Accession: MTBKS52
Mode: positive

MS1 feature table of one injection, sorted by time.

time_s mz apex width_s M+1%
978 362.920 3.2e1 3 -
978 545.471 2.6e1 7 -
978 129.985 2.5e1 11 -
979 553.543 5.7e1 4 -
979 635.615 5.3e1 6 -
979 642.583 5.1e1 10 -
979 666.672 4.6e1 4 -
979 681.689 2.2e1 4 -
979 607.581 7.5e1 4 -
979 540.529 6.9e1 13 -
979 546.486 5.6e1 15 -
979 651.645 4.3e1 4 -
979 542.555 3.3e1 7 -
979 139.988 3.1e1 8 -
979 559.490 2.5e1 5 -
979 530.824 1.5e1 8 -
980 574.514 6.6e1 7 -
980 672.625 6.2e1 18 -
980 569.583 4.5e1 6 -
980 265.956 4.5e1 7 -
980 707.693 2.5e1 3 -
980 528.533 2.5e1 6 -
980 141.955 2.0e1 8 -
980 754.693 1.6e1 4 -
980 638.625 7.3e1 3 -
980 520.475 5.8e1 14 -
980 537.504 4.3e1 7 -
980 498.495 3.9e1 6 -
980 668.590 2.5e1 5 -
980 250.175 2.0e1 3 -
981 554.553 7.8e1 7 -
981 406.320 7.1e1 6 -
981 656.598 5.4e1 12 -
981 496.479 4.8e1 3 -
981 665.648 3.8e1 5 -
981 518.460 2.7e1 4 -
981 530.455 2.7e1 3 -
981 632.588 8.1e1 4 -
981 526.513 6.6e1 13 -
981 512.501 4.9e1 7 -
981 628.570 4.5e1 7 -
981 558.485 3.7e1 5 -
981 535.488 3.5e1 7 -
981 527.530 2.6e1 3 -
981 571.582 2.5e1 5 -
981 668.675 1.8e1 6 -
982 602.549 6.8e1 6 -
982 609.599 6.2e1 22 -
982 670.610 3.9e1 5 -
982 143.065 2.7e1 5 -
982 744.729 2.5e1 7 -
982 543.453 1.6e1 5 -
982 610.610 7.0e1 4 49
982 510.482 5.7e1 4 -
982 690.667 5.0e1 9 -
982 645.590 4.5e1 12 -
982 572.502 4.2e1 17 -
982 441.340 3.9e1 3 -
982 539.529 3.7e1 3 -
982 561.496 3.6e1 2 -
982 726.644 2.3e1 4 -
982 107.965 1.4e1 7 -
983 660.621 7.2e1 22 -
983 579.557 6.2e1 8 -
983 567.557 5.9e1 8 -
983 534.494 5.7e1 5 -
983 603.557 5.7e1 5 -
983 666.666 5.4e1 3 -
983 659.625 3.3e1 7 -
983 143.955 2.8e1 6 -
983 399.287 2.2e1 6 -
983 543.532 1.4e1 4 -
983 536.509 7.9e1 10 -
983 633.597 5.9e1 10 -
983 430.907 5.5e1 8 -
983 589.534 4.5e1 4 -
983 675.636 4.4e1 25 -
983 629.563 3.5e1 7 -
983 506.456 3.0e1 4 -
983 407.326 3.0e1 6 -
983 541.548 2.8e1 9 -
983 469.912 2.0e1 6 -
983 747.743 1.3e1 4 -
983 485.475 1.2e1 4 -
984 560.505 5.6e1 9 -
984 600.531 4.9e1 13 -
984 700.661 4.7e1 7 -
984 492.437 2.0e1 6 -
984 624.635 6.0e1 4 -
984 680.674 5.3e1 5 -
984 496.471 4.2e1 3 -
984 112.012 4.2e1 6 -
984 703.662 3.7e1 4 -
984 509.470 3.4e1 5 -
984 523.490 3.2e1 6 -
984 696.625 2.7e1 8 -
984 712.648 2.5e1 11 -
984 186.142 2.3e1 7 -
984 734.773 2.0e1 4 -
984 100.508 1.9e1 6 -
984 452.295 1.8e1 3 -
985 526.521 6.3e1 6 -
985 510.489 5.8e1 3 -
985 430.900 5.7e1 4 -
985 649.620 4.3e1 5 -
985 498.488 3.6e1 9 -
985 472.477 2.2e1 5 -
985 571.484 1.8e1 7 -
985 105.955 1.5e1 5 -
985 616.569 7.5e1 5 59
985 657.591 4.5e1 5 -
985 601.530 3.9e1 12 -
985 718.691 3.7e1 4 -
985 720.711 2.9e1 3 -
985 521.466 2.8e1 5 -
985 369.287 1.7e1 5 -
985 530.827 1.5e1 4 -
986 554.543 7.5e1 4 -
986 548.502 7.1e1 13 -
986 688.650 6.4e1 18 -
986 583.589 4.0e1 3 -
986 338.336 3.7e1 7 -
986 542.540 3.6e1 4 -
986 115.084 1.8e1 3 -
986 729.692 1.7e1 6 -
986 739.657 1.4e1 4 -
986 644.600 7.2e1 14 -
986 651.636 5.5e1 3 -
986 605.568 5.4e1 10 -
986 647.591 4.3e1 4 -
986 484.474 3.3e1 14 -
986 693.661 3.1e1 4 -
986 243.940 1.2e1 3 -
987 623.611 6.2e1 10 -
987 674.633 4.9e1 2 -
987 537.509 3.7e1 4 -
987 511.498 3.4e1 8 -
987 336.317 3.3e1 2 -
987 690.675 5.1e1 20 -
987 686.640 4.1e1 4 -
987 611.610 3.7e1 4 -
987 506.464 2.7e1 3 -
987 518.459 2.4e1 4 -
987 770.832 2.3e1 3 -
987 262.174 1.5e1 4 -
988 662.641 7.6e1 6 -
988 607.588 6.2e1 6 -
988 508.478 5.0e1 10 -
988 704.680 4.4e1 9 -
988 139.984 1.8e1 8 -
988 741.685 1.2e1 4 -
988 591.547 5.1e1 10 -
988 614.553 5.0e1 9 -
988 563.520 4.7e1 7 -
988 793.556 4.5e1 3 -
988 677.647 4.4e1 6 -
988 413.258 4.0e1 5 -
988 129.986 3.0e1 11 -
988 143.066 2.7e1 3 -
988 731.713 2.0e1 4 -
988 681.569 1.3e1 4 -
989 562.527 7.6e1 8 -
989 619.579 6.5e1 18 -
989 702.659 5.1e1 4 -
989 496.482 4.6e1 5 -
989 546.483 4.0e1 6 -
989 561.511 3.1e1 4 -
989 521.479 3.1e1 16 -
989 357.257 1.7e1 3 -
989 602.555 6.9e1 3 -
989 678.661 5.3e1 6 -
989 641.566 3.8e1 3 -
990 658.616 6.8e1 8 -
990 595.588 6.3e1 12 -
990 674.641 5.8e1 4 -
990 617.562 4.7e1 5 -
990 549.510 3.8e1 6 -
990 701.636 3.2e1 3 -
990 587.512 3.2e1 3 -
990 542.550 2.7e1 5 -
990 500.504 2.0e1 9 -
990 562.520 7.9e1 7 -
990 144.980 7.8e1 33 -
990 397.316 7.3e1 3 -
990 676.658 6.3e1 24 -
990 567.552 5.8e1 11 -
990 570.587 4.1e1 5 -
990 686.650 4.0e1 3 -
990 555.540 3.9e1 5 -
990 533.476 2.9e1 3 -
990 528.537 2.3e1 3 -
990 745.555 1.6e1 5 -
991 514.533 2.3e1 3 -
991 746.709 2.1e1 4 -
991 661.638 5.1e1 4 -
991 566.882 4.1e1 8 -
991 615.547 3.9e1 3 -
991 508.467 3.9e1 7 -
991 470.462 2.4e1 5 -
991 760.748 1.9e1 3 -
992 430.900 7.1e1 6 -
992 524.501 6.7e1 17 -
992 621.597 6.4e1 14 -
992 649.636 5.0e1 13 -
992 496.472 4.5e1 11 -
992 716.687 3.5e1 6 -
992 541.539 2.8e1 11 -
992 482.465 2.6e1 7 -
992 468.448 2.0e1 4 -
992 699.615 1.9e1 6 -
992 486.484 1.7e1 5 -
992 102.090 1.6e1 5 -
992 530.838 1.6e1 4 -
992 534.492 5.4e1 9 -
992 355.271 2.3e1 20 -
992 436.368 1.3e1 5 -
993 536.502 7.1e1 8 -
993 581.567 7.1e1 14 -
993 656.586 6.8e1 6 -
993 579.548 6.0e1 12 -
993 565.537 5.3e1 8 -
993 603.556 5.2e1 4 -
993 670.609 4.6e1 9 -
993 659.602 4.2e1 7 -
993 634.601 8.0e1 4 -
993 589.538 5.1e1 8 -
993 623.614 4.9e1 5 -
993 698.640 3.7e1 6 -
993 643.576 3.6e1 7 -
993 103.954 2.5e1 22 -
993 694.574 2.0e1 3 -
993 760.721 1.8e1 3 -
993 250.176 1.7e1 3 -
993 393.295 1.4e1 4 -
993 411.304 1.3e1 4 -
994 686.630 4.6e1 4 -
994 651.636 4.4e1 5 -
994 671.590 3.6e1 4 -
994 535.483 3.3e1 11 -
994 685.626 2.9e1 10 -
994 519.445 2.4e1 4 -
994 170.093 1.5e1 8 -
994 672.631 6.0e1 11 -
994 569.567 4.2e1 18 -
994 722.736 2.3e1 6 -
994 414.270 1.8e1 7 -
994 729.683 1.2e1 4 -
995 633.583 5.4e1 6 -
995 559.486 3.3e1 5 -
995 744.712 2.9e1 4 -
995 513.498 2.3e1 6 -
995 557.460 2.3e1 4 -
995 636.618 7.5e1 6 -
995 631.575 6.2e1 18 -
995 560.505 5.2e1 10 -
995 146.979 4.0e1 28 -
995 559.475 3.0e1 7 -
995 542.555 2.8e1 3 -
995 449.355 2.2e1 3 -
995 443.308 2.2e1 3 -
995 723.639 2.0e1 3 -
995 429.302 1.9e1 5 -
996 610.607 7.9e1 8 -
996 602.546 6.5e1 8 -
996 652.655 5.8e1 13 -
996 498.893 3.9e1 23 -
996 597.596 3.7e1 8 -
996 509.486 2.2e1 6 -
996 619.574 4.8e1 5 -
996 649.614 4.4e1 6 -
996 551.515 4.3e1 4 -
996 671.603 3.1e1 4 -
996 484.484 2.9e1 3 -
996 186.144 2.0e1 7 -
996 401.933 2.0e1 16 -
996 421.326 1.9e1 8 -
996 906.793 1.4e1 3 -
997 547.482 3.1e1 5 -
997 587.511 3.0e1 4 -
997 542.542 2.7e1 6 -
997 136.018 1.5e1 4 -
998 692.675 5.2e1 15 -
998 600.541 4.4e1 5 -
998 702.861 3.2e1 4 -
998 505.435 2.4e1 4 -
998 703.504 1.3e1 4 -
998 727.656 1.2e1 4 -
998 406.326 6.6e1 3 -
998 603.548 5.4e1 5 -
998 529.417 4.4e1 3 -
998 601.529 4.3e1 3 -
998 634.870 2.6e1 6 -
998 685.427 2.4e1 7 -
999 642.584 4.9e1 3 -
999 539.525 4.1e1 6 -
999 704.689 3.9e1 4 -
999 561.490 3.5e1 5 -
999 143.066 3.0e1 4 -
999 353.295 2.9e1 5 -
999 571.477 2.8e1 4 -
999 447.893 1.8e1 6 -
999 471.314 1.8e1 4 -
999 577.528 6.5e1 16 -
999 730.686 2.8e1 9 -
999 530.820 2.2e1 4 -
1000 638.632 6.0e1 4 -
1000 534.488 5.6e1 4 -
1000 498.886 3.8e1 11 -
1000 657.573 3.6e1 3 -
1000 691.656 3.1e1 4 -
1000 694.688 2.8e1 3 -
1000 492.442 2.5e1 4 -
1000 326.872 2.1e1 4 -
1000 809.836 1.7e1 5 -
1000 838.819 1.4e1 6 -
1000 617.565 5.0e1 5 -
1000 686.631 4.4e1 8 -
1000 573.491 3.8e1 4 -
1000 102.122 1.3e1 6 -
1001 610.171 8.0e1 9 -
1001 548.509 6.3e1 3 -
1001 651.635 3.8e1 7 -
1001 740.686 2.0e1 3 -
1001 513.517 1.9e1 7 -
1001 464.414 1.6e1 8 -
1001 429.236 5.2e1 3 -
1001 167.030 3.0e1 3 -
1001 500.504 2.2e1 6 -
1001 575.396 2.0e1 11 -
1001 766.714 1.9e1 3 -
1001 383.281 1.6e1 5 -
1001 673.863 1.3e1 4 -
1002 688.644 5.7e1 4 -
1002 645.585 5.1e1 11 -
1002 586.515 4.7e1 9 -
1002 469.918 3.4e1 14 -
1002 598.606 3.2e1 7 -
1002 399.295 2.8e1 4 -
1002 554.552 7.3e1 6 -
1002 593.564 6.7e1 28 -
1002 565.532 5.5e1 5 -
1002 642.573 4.9e1 5 -
1002 146.978 3.8e1 8 -
1002 661.632 3.7e1 9 -
1002 279.155 3.2e1 5 -
1002 541.547 2.5e1 4 -
1003 581.565 6.7e1 6 -
1003 595.573 5.8e1 3 -
1003 522.496 5.5e1 4 -
1003 633.601 5.0e1 8 -
1003 670.615 4.4e1 4 -
1003 498.481 3.7e1 6 -
1003 525.497 3.6e1 5 -
1003 545.463 3.4e1 5 -
1003 710.642 2.8e1 7 -
1003 667.693 1.9e1 3 -
1003 326.866 1.7e1 4 -
1003 593.571 5.6e1 4 -
1003 614.553 4.7e1 3 -
1003 712.657 3.0e1 11 -
1003 663.442 1.9e1 5 -
1004 540.529 6.2e1 7 -
1004 562.529 6.2e1 4 -
1004 265.959 6.1e1 6 -
1004 656.587 4.7e1 5 -
1004 597.596 4.3e1 9 -
1004 611.164 4.2e1 5 -
1004 496.469 4.0e1 7 -
1004 675.648 3.9e1 6 -
1004 643.566 3.8e1 4 -
1004 480.437 2.3e1 7 -
1004 619.444 1.9e1 5 -
1004 630.578 7.4e1 16 -
1004 655.595 3.5e1 6 -
1004 521.464 2.8e1 10 -
1004 802.750 2.5e1 4 -
1004 724.654 2.2e1 4 -
1004 505.445 1.5e1 6 -
1004 447.899 1.5e1 5 -
1005 644.594 7.4e1 5 -
1005 664.644 6.9e1 5 -
1005 678.664 6.2e1 13 -
1005 702.660 4.9e1 4 -
1005 680.680 4.5e1 4 -
1005 599.512 3.0e1 4 -
1005 585.516 2.7e1 4 -
1005 726.677 2.2e1 5 -
1005 673.875 1.8e1 3 -
1005 560.503 5.4e1 20 -
1005 551.516 5.2e1 6 -
1005 572.498 3.9e1 8 -
1005 129.988 2.6e1 13 -
1005 571.482 2.6e1 7 -
1005 695.646 2.0e1 4 -
1005 599.609 1.7e1 6 -
1005 466.425 1.6e1 5 -
1005 486.485 1.4e1 3 -
1006 624.613 7.9e1 11 -
1006 664.655 7.0e1 10 -
1006 605.550 5.9e1 3 -
